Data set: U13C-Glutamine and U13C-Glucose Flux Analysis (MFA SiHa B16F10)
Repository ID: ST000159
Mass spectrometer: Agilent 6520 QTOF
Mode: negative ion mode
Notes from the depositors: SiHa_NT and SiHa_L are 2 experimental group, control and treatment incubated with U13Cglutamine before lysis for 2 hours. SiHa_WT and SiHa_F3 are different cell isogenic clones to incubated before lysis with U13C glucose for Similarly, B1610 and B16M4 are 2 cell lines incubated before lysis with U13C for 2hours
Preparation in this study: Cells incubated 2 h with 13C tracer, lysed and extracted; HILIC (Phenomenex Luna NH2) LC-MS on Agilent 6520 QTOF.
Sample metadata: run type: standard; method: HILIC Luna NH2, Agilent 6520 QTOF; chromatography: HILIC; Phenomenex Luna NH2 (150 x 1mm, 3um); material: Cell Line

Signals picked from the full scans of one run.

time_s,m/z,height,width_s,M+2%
1026,390.836,3.4e3,21,-
1026,121.034,2.6e3,14,-
1027,264.010,4.1e3,19,-
1031,312.858,4.9e3,22,-
1031,314.858,3.2e3,23,-
1032,318.853,7.6e3,21,-
1032,354.959,2.9e3,27,-
1033,242.877,1.0e4,19,-
1033,239.875,9.9e3,20,-
1034,162.897,7.0e3,19,-
1034,159.898,5.3e3,21,-
1034,112.941,4.8e3,17,-
1034,156.899,4.3e3,21,-
1034,164.900,3.5e3,20,-
1034,314.854,3.0e3,7,-
1035,238.873,1.6e4,13,-
1035,237.875,1.4e4,21,-
1035,234.877,1.3e4,20,-
1035,160.897,5.9e3,20,-
1035,315.853,5.3e3,22,-
1035,317.854,4.1e3,18,-
1035,356.962,3.4e3,17,-
1035,378.819,3.4e3,18,-
1035,320.854,3.2e3,21,-
1035,161.898,3.0e3,19,-
1035,294.893,2.6e3,23,-
1036,456.810,2.6e3,17,-
1036,158.900,2.6e3,10,-
1037,240.875,2.1e4,24,-
1037,236.874,8.4e3,23,-
1037,316.851,5.3e3,20,-
1037,158.897,2.7e3,23,-
1038,234.920,4.5e3,21,-
1041,238.875,1.3e4,7,-
1041,285.106,3.0e3,14,-
1042,316.854,3.8e3,10,-
1045,335.909,2.7e3,16,-
1046,208.076,2.9e3,177,-
1051,232.929,2.2e4,38,-
1053,208.940,2.6e3,31,-
